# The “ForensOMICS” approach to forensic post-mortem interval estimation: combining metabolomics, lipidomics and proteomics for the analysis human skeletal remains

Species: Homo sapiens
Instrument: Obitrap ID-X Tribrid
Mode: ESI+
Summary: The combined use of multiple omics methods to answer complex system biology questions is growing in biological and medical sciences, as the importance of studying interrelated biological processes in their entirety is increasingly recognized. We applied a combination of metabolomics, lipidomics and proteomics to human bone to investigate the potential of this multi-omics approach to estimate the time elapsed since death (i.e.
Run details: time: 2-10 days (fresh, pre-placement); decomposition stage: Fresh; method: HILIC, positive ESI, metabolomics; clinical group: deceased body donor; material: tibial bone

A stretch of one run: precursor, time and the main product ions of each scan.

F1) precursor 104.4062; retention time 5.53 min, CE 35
58.0648|229,59.0727|58,60.0805|999

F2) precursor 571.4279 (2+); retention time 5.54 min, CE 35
125.7450|131,133.0853|999,173.2060|138,173.4585|943,177.1111|443,183.9073|140,209.9595|150,238.6166|160,253.9490|142,267.0294|170,403.4917|154,848.4378|177,1087.0104|184,1103.9458|181

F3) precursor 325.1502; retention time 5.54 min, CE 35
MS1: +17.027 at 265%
59.8896|212,70.0648|999,184.7829|217,285.8804|188

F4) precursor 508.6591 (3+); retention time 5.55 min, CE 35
133.0853|567,173.4559|999,173.4652|568,177.1114|269,219.2371|194,225.3596|151,232.0359|203,239.1069|163,242.9892|170,275.4377|179,338.5101|176,486.1532|199,491.4292|570,966.4785|189

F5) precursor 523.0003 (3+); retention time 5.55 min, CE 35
133.0854|399,173.4595|999,177.1117|158,199.1246|123,221.1377|120,246.5253|107,270.8385|121,348.3412|103,384.1414|115,402.0157|116,422.4926|140,449.9890|116,553.7542|105,605.1144|139

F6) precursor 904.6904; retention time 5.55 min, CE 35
116.8776|540,120.8542|532,122.0792|499,133.0851|667,226.8633|701,414.4519|830,460.9485|999,663.4763|880,752.7783|852

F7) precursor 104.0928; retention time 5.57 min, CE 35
58.0648|226,59.0726|66,60.0805|999

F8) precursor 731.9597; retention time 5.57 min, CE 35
87.0442|288,89.0599|999,124.8403|198,133.0863|761,144.9139|231,177.1128|310,190.1440|195,301.2518|208,445.6555|209,716.2227|181

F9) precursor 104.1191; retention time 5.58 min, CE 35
58.0648|252,59.0726|60,60.0805|999

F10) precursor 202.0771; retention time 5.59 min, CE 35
62.0500|30,91.9135|30,93.0699|29,202.0770|999

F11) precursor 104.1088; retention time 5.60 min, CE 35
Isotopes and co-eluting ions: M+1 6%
58.0648|188,59.0726|52,60.0804|782,104.1065|999

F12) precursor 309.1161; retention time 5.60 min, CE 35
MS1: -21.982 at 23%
59.0488|176,82.9384|49,85.8716|45,285.1895|55,309.1161|999

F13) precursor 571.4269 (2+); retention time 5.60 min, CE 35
133.0852|999,146.2953|208,147.3468|283,147.3566|597,147.3669|295,173.4616|426,177.1117|377,179.9551|214,203.2447|224,303.1386|222,394.5958|228,398.5135|243,515.3201|229,563.4153|246

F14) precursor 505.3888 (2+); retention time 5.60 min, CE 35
109.1008|207,133.0852|999,151.4602|206,173.4622|577,177.1114|848,218.9751|226,221.1376|518,241.4138|215,362.2225|503,411.9772|228,418.2319|268,442.2371|250,459.2776|282,462.8877|250

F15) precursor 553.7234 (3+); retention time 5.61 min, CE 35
152.8993|274,173.4590|999,174.3547|326,177.1112|685,199.1251|468,210.9731|336,217.7489|341,218.5976|304,219.1224|289,244.5182|316,355.0691|556,371.0985|410,1292.9299|392,1339.7902|397

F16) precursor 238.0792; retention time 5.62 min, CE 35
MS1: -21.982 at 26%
55.5885|156,57.4945|152,63.8707|155,144.5427|150,145.1915|153,173.4617|825,178.3567|158,238.0791|999

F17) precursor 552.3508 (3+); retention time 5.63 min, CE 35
173.0788|72,173.4603|999,173.5518|71,177.1114|211,179.6710|84,199.1248|129,210.9106|82,221.1373|121,283.1744|113,535.4549|258,600.4445|83,669.3787|90

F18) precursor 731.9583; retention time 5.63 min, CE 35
87.0441|212,89.0599|999,132.1403|153,133.0863|581,138.1483|170,177.1124|152,190.9498|133,265.2675|145,292.7905|159,339.9755|139,611.4077|144

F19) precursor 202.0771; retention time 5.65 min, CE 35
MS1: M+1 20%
79.9686|33,98.0963|31,142.8669|38,202.0770|999

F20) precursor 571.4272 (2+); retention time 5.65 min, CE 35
133.0854|462,173.4530|157,173.4622|999,177.1115|177,202.8097|87,221.1375|138,225.9703|84,338.7230|87,353.2160|89,469.8392|96,543.9971|101,563.4171|144,686.1009|89,730.2440|88

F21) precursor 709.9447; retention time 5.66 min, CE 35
87.0442|569,89.0599|999,94.0585|146,95.1238|125,105.8700|132,107.9425|134,133.0863|652,177.1128|390,246.2957|144,252.2114|126,402.0000|138,496.2716|293,552.3380|165,664.4560|208

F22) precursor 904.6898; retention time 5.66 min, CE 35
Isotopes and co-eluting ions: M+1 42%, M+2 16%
105.9414|398,133.0855|999,160.9440|506,203.0706|584,281.0515|643,282.8152|590,290.9850|674,558.9967|707,667.9278|682

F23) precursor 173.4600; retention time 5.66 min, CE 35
54.8994|752,61.0394|782,67.0539|999,89.9501|691,99.1161|719

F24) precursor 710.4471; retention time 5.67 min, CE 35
87.0442|271,89.0599|999,111.0118|157,133.0183|174,133.0863|576,177.1123|207,544.5748|187

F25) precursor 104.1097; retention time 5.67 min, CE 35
58.0648|219,59.0727|47,60.0805|695,104.1065|999

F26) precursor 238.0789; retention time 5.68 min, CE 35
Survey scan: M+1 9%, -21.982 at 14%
70.0622|160,73.0928|123,89.9230|117,205.7806|129,238.0789|999

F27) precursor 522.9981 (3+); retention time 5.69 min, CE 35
133.0853|772,147.3319|315,147.3496|398,147.3571|547,147.3657|414,173.4559|334,173.4626|331,177.1113|999,199.1246|506,221.1373|440,837.5615|317,844.0192|332,854.4953|320,1475.3741|425

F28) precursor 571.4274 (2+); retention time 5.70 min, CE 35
133.0853|997,134.0889|152,159.3214|126,173.4558|999,173.4653|706,177.1114|512,201.7024|129,214.4843|129,217.5977|150,223.1809|135,283.1744|250,373.6284|142,412.3729|137,528.6198|213

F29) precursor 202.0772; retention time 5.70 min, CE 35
53.0926|23,53.1863|29,53.3786|25,56.0750|26,59.8167|30,74.2133|26,85.4026|31,87.2960|25,102.0909|37,144.3030|29,173.4578|99,199.3658|29,202.0768|999

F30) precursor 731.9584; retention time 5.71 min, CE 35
87.0442|271,89.0599|999,133.0863|708,177.1126|220,289.8387|140,301.1818|159,341.0518|142

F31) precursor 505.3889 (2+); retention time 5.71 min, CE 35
133.0852|568,173.4528|205,173.4613|999,177.1114|297,212.4258|100,221.1369|213,362.2219|245,364.8799|106,436.9024|102,438.2052|103,503.3049|132,533.8284|100,727.7611|116,750.3741|109

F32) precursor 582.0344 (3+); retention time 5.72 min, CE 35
173.4601|999,177.1116|661,221.1376|967,245.0283|432,349.3353|424,467.5406|426,537.5341|862,584.5037|509,969.6442|438,970.5719|448,1023.6389|431,1298.5704|420,1490.7522|435,1644.8390|480

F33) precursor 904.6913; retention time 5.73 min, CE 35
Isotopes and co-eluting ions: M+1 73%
98.8731|443,128.8258|519,133.0854|999,174.2247|686,410.7000|927,637.4338|859,880.4578|920

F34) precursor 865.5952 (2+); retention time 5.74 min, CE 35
147.3440|627,147.3528|804,147.3614|650,147.3697|403,173.4602|999,212.5631|350,227.2422|397,246.4094|433,270.4340|482,453.0067|462,569.2845|452,781.6664|378,1049.5093|443,1518.5990|457

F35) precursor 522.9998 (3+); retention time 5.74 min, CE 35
133.0853|999,134.1795|201,135.3018|234,141.6737|226,162.8565|243,173.4562|555,173.4635|285,177.1115|691,184.2006|252,189.7601|242,221.1375|714,230.2167|280,254.8558|269

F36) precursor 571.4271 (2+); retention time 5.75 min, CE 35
133.0853|999,134.0887|195,173.4556|236,173.4635|302,177.1110|630,241.3910|153,283.1730|196,296.6654|162,382.9206|154,383.1445|150,428.2599|190,428.7619|236,521.5178|144,629.0229|183

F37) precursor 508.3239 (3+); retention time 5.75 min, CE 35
133.0853|902,147.3436|245,147.3525|236,147.3614|308,147.3695|233,147.3788|240,173.4561|198,173.4630|250,177.1116|472,491.4293|999,721.7054|218,743.2975|232,1250.8131|218,1475.3857|310

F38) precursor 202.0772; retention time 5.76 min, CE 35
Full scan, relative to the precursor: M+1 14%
60.0335|36,102.0908|135,192.0706|41,202.0770|999

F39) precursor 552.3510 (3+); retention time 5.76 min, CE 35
143.9221|68,156.0475|68,163.6027|69,173.4586|999,177.1114|213,221.1373|142,424.1117|71,457.7018|76,474.1724|78,535.4567|202,572.9221|90,654.6127|88,1619.1893|87

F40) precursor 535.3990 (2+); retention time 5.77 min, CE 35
133.0852|999,147.3342|490,147.3446|448,147.3538|746,147.3642|683,147.3745|521,147.3823|433,173.4579|757,201.3168|425,210.8938|429,471.7947|937,502.9508|548,875.4902|492,915.5363|481

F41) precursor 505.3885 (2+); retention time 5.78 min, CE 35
117.0902|135,133.0853|999,173.4559|243,173.4647|349,177.1114|365,197.7380|142,199.1240|244,256.6206|137,289.6281|143,303.2401|142,362.2213|212,562.2603|154,641.2356|179,772.6053|187

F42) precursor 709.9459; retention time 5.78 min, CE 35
87.0443|341,89.0599|999,133.0864|594,165.1540|87,177.1128|265,199.1256|99,271.9262|99,313.2046|102,383.1418|113,427.2286|106,492.9030|98,552.3346|127,608.3989|155,664.4605|138

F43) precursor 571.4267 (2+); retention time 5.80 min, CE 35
133.0854|999,173.4561|247,177.1113|450,184.8554|183,221.1378|264,322.2103|192,359.4572|171,524.6732|175,546.1211|158,592.6924|187,697.4427|187,897.4146|186,903.8666|200,1013.2076|184

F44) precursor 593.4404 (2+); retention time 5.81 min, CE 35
133.0853|999,147.3399|310,147.3489|335,147.3582|692,147.3685|327,147.3789|336,173.4588|797,177.1114|519,186.4873|336,247.0201|368,294.6425|356,423.5825|420,523.4336|362,771.6082|406

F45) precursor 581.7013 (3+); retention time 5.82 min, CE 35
147.3405|633,147.3498|630,147.3580|887,147.3676|626,147.3763|535,173.4567|709,173.4639|664,177.1115|999,221.1375|635,282.2778|588,550.2050|538,636.9347|584,1179.6084|582,1743.1870|569

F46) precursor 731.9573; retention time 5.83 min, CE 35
87.0441|426,89.0599|999,133.0863|669,149.9524|228,177.1123|249,206.9856|194,246.9628|196,594.3635|200,684.8564|220,725.9298|205

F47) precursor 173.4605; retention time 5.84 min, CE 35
65.0562|512,70.0648|999,116.0700|737,116.1415|492,157.8900|545

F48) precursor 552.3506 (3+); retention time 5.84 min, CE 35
143.4627|45,168.1426|51,173.4611|999,177.1112|128,207.7342|57,254.2039|59,260.0434|55,266.2794|69,297.7535|73,312.5488|56,378.2450|63,535.4548|225,687.2897|60,1035.3054|66

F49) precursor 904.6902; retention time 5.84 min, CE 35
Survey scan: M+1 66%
128.0459|674,133.0855|849,136.1395|717,145.1041|705,300.8085|762,315.1749|999,355.9789|806,387.2105|939,524.0908|859,736.4592|916

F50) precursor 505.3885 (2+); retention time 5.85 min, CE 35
133.0852|999,173.4564|941,173.4656|412,177.1114|547,199.1241|241,221.1375|307,362.2209|388,362.7242|234,366.4125|174,419.6118|190,503.3065|167,511.7375|169,591.3596|233,635.3800|204

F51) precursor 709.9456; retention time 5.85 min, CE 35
87.0442|198,89.0598|999,102.1384|96,133.0863|452,177.1121|187,181.7994|92,408.0339|112,415.0789|133,415.8145|107,495.2654|92,496.2725|112,552.3335|129,608.3975|166,664.4595|130

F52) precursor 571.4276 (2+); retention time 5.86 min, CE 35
133.0852|999,155.0988|156,173.4565|949,173.4664|270,177.1114|391,191.6271|144,221.1369|233,230.8656|168,248.9777|150,265.1634|135,343.6860|151,423.1626|143,428.7282|150,633.3746|150

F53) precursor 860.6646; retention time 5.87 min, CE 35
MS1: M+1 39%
110.1064|384,121.8433|473,133.0854|999,181.1100|541,184.8599|523,320.7333|628,463.9752|646,497.4089|577,570.6649|752,643.6111|653

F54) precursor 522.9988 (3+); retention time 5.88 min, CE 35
133.0853|380,173.4591|999,177.1114|216,199.1241|113,199.6374|115,217.9346|112,221.1378|182,243.1503|168,294.0836|108,354.7359|132,394.8193|120,451.1806|130,692.1620|117,1302.3141|127

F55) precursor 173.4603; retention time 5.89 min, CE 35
51.5186|113,62.4211|103,70.0648|150,77.1206|124,103.7813|117,110.7505|124,112.7004|124,112.8784|120,136.9709|115,173.4629|999

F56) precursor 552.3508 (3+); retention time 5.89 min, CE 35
173.4560|952,173.4651|591,177.1114|343,199.1245|184,199.1998|155,221.1376|502,273.6780|184,283.1745|209,283.4524|168,535.4549|999,697.7167|188,773.7145|186,828.5377|178,1250.7212|206

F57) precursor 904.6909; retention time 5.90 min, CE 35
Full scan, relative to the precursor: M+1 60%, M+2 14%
109.9067|438,124.9762|539,133.0854|999,229.8453|610,233.0325|660,348.7882|719,348.9700|673,376.0968|740,378.4261|712,514.3024|743,537.8096|753,538.1508|709

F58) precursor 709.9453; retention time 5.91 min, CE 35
87.0441|276,89.0598|999,105.0457|104,133.0863|570,177.1123|261,260.0374|97,276.1835|96,295.7401|95,431.8733|110,496.2723|137,537.3141|97,608.3949|223,624.8204|99,664.4621|269

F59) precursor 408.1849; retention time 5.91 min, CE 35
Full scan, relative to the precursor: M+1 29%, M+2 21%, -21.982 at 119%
89.0593|107,98.0411|51,99.9106|52,112.1457|52,143.1756|59,151.1262|52,195.1219|68,196.8703|54,210.2103|60,221.9447|58,339.3971|61,339.7602|54,392.8891|55,408.1847|999

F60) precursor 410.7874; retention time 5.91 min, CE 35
101.0704|999,123.8507|744,154.9917|771,186.0172|822,210.8528|761,356.0288|806,374.3415|904,403.4662|919

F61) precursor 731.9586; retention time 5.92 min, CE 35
87.0440|252,89.0599|999,114.1138|100,133.0863|756,135.1147|134,146.1559|107,177.1121|158,192.1245|118,444.9345|107

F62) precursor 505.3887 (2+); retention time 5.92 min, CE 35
133.0854|681,173.4601|999,177.1115|289,221.1372|273,228.3788|91,308.6198|90,315.7201|91,341.3401|122,362.2227|128,410.3171|106,427.9967|95,454.4238|91,655.6257|109,825.2444|108

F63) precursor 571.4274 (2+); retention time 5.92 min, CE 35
133.0853|722,134.0884|133,173.4564|999,173.4655|456,177.1114|528,221.1375|269,221.6394|149,244.8264|143,277.6041|145,320.3231|145,371.0512|129,428.7626|174,708.8888|159,957.4239|176

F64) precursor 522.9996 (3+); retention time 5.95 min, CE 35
133.0852|661,173.4599|999,177.1113|374,210.2835|109,210.7016|109,221.1372|133,283.1733|152,365.4890|121,630.0015|131,693.9564|141,704.3765|133,855.5043|150,1058.3741|131,1191.0387|126

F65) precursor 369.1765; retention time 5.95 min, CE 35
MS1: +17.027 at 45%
80.1019|179,97.0848|211,171.0757|303,199.0705|999,270.1075|576,328.1510|229,329.6706|203

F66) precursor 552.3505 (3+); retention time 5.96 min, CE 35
169.5308|223,173.4620|373,177.1116|518,177.6875|223,199.1250|469,201.2795|235,221.1373|650,339.2431|238,535.4554|999,592.8636|253,679.5226|247,697.4495|246,792.8358|249,1002.5471|342

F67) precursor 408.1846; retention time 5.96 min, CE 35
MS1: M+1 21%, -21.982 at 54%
69.0566|32,105.0693|37,120.1256|29,168.9389|34,173.0785|37,195.1222|68,206.1572|38,264.0949|52,349.7643|37,363.1641|83,408.1845|999

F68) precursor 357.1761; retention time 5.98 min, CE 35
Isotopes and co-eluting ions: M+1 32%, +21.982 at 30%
70.0648|875,157.1433|163,183.0753|418,196.0145|149,217.0222|142,254.1489|210,296.2941|999

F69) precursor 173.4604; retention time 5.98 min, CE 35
57.9309|683,65.0572|714,70.0539|756,70.9173|722,94.1320|704,116.0703|999,120.1045|749

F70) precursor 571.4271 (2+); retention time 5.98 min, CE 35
117.0906|153,133.0853|999,168.5168|154,173.4586|638,177.1112|275,184.6994|159,199.6260|227,221.8715|183,271.4483|192,314.3564|221,406.2645|181,456.3966|204,563.4149|190,894.4308|209

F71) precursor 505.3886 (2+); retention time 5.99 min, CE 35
124.0803|126,133.0852|736,133.5734|131,173.4571|999,173.4660|275,177.1112|387,244.1422|154,250.1766|145,295.8059|141,362.2227|190,524.9724|180,586.9362|129,591.3574|164,931.1541|144

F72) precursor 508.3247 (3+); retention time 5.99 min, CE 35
133.0852|819,173.4550|999,173.4647|982,177.1115|560,199.1246|309,221.1377|194,221.6392|197,275.0983|186,346.6624|186,397.0427|195,491.4305|682,584.8272|211,631.5507|189,1457.2806|198

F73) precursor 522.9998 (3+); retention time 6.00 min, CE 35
133.0852|355,173.4614|999,177.1114|274,185.4847|76,189.7614|87,220.1700|80,221.1375|102,278.8429|90,286.5022|76,318.9610|78,388.4240|105,493.6440|85,686.5634|87,1420.7527|110

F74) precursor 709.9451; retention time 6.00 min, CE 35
87.0441|208,89.0599|999,117.0914|98,133.0861|682,175.0980|111,177.1122|193,199.1256|115,221.1387|169,433.8369|104,440.2078|109,495.2657|114,496.2722|175,552.3347|120,664.4589|283

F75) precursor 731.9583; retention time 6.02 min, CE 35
87.0439|230,89.0599|999,133.0861|541,173.0511|110,177.1127|152,202.1944|119,211.2184|129,212.9160|123,593.1512|136,625.5571|122,629.6251|113,681.2637|154

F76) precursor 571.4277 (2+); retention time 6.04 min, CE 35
133.0853|999,173.4571|811,173.4661|273,177.1113|646,183.6442|195,199.1248|246,234.8305|194,289.6718|200,304.3151|204,431.3303|192,452.0470|228,563.4139|337,863.8744|245,1129.9097|210

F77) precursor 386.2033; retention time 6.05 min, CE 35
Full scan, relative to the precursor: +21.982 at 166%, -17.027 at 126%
72.0804|849,87.0435|333,89.8777|275,99.9010|311,157.0180|317,199.0707|999,239.0633|400,270.1079|637,270.1432|538,298.1379|309

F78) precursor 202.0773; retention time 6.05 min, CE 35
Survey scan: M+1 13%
54.0260|30,100.0756|47,121.9436|35,128.0700|75,135.1133|35,202.0774|999

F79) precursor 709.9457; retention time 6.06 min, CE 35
87.0442|259,89.0599|999,94.9683|86,124.0804|107,133.0863|657,177.1128|337,179.8973|86,221.1392|176,399.1664|88,496.2717|118,523.9250|95,556.7998|101,664.4550|105,702.4947|112

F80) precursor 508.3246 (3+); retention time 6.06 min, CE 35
133.0852|663,173.4579|999,177.1115|367,199.1247|194,221.1379|240,283.1738|150,368.4403|131,414.1599|131,489.7097|110,491.4293|460,601.9183|133,1137.7908|132,1353.2906|124,1470.3805|146

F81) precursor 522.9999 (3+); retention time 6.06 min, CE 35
133.0854|489,173.4581|999,177.1113|339,190.2011|127,228.1337|123,255.1789|120,257.9959|139,344.4231|124,358.7099|122,422.4002|132,436.3351|121,607.8354|137,1035.7853|136,1049.0320|148

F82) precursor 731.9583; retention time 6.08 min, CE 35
87.0442|324,89.0599|999,125.8947|117,133.0863|769,177.1124|237,210.1674|113,221.1385|213,258.9804|104,282.2621|113,323.7329|133,372.4594|113,413.7681|131,429.7369|122

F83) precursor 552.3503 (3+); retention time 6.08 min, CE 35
173.4598|999,177.1115|324,191.9253|165,221.1375|260,229.9667|182,311.5990|190,523.5718|207,535.4552|631,546.6599|198,637.2878|197,804.0146|201,997.2064|208,1225.0032|211,1246.3224|220

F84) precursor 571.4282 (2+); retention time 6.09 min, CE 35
133.0853|552,134.0885|111,149.8027|105,173.4570|999,173.4660|242,177.1116|348,189.0225|108,223.9301|109,418.1418|127,543.8779|120,563.9203|211,674.3676|113,733.8296|119,941.5813|117

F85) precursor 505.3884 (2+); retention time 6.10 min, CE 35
101.9210|49,133.0852|545,166.2164|62,173.4589|999,177.1113|226,221.1378|88,243.1504|75,269.8343|75,321.1302|86,349.1626|73,362.2214|115,375.6397|80,509.2647|73,965.5524|90

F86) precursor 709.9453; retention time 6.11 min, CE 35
87.0439|233,89.0599|999,123.1137|137,133.0862|822,177.1123|186,221.1385|226,379.8065|131,452.7713|135,454.9548|121,552.3342|175,608.4002|131

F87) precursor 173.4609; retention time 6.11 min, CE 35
52.6389|101,55.1122|108,57.1059|112,57.5881|105,66.1947|104,76.4652|110,80.4263|123,108.1282|110,114.4596|130,129.5414|113,173.4639|999

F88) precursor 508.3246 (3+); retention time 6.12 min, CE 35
133.0851|685,173.4561|999,173.4655|553,177.1112|357,221.1378|199,239.1484|222,291.8252|136,297.4818|132,409.2296|145,491.4301|315,515.5615|147,569.1661|153,609.5601|149,652.4044|171

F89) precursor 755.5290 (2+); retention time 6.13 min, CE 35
133.0853|999,147.3322|369,147.3409|391,147.3491|537,147.3584|743,147.3665|585,147.3756|464,147.3845|395,173.4570|567,177.1114|461,243.1520|381,283.1778|324,336.2265|398,341.2002|351

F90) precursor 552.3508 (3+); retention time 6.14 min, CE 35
173.4619|999,177.1113|464,199.1251|288,221.1380|290,283.1739|231,378.5069|173,494.6211|196,509.0733|167,535.4557|542,601.4341|195,719.4669|176,737.3215|193,783.9945|182,954.8174|219

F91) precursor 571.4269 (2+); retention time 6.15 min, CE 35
133.0852|999,170.3759|170,173.4549|823,173.4646|952,177.1114|519,184.2745|179,219.3066|176,221.1377|487,235.5208|170,310.9650|175,415.3820|192,481.3020|183,566.3788|199,916.3102|220
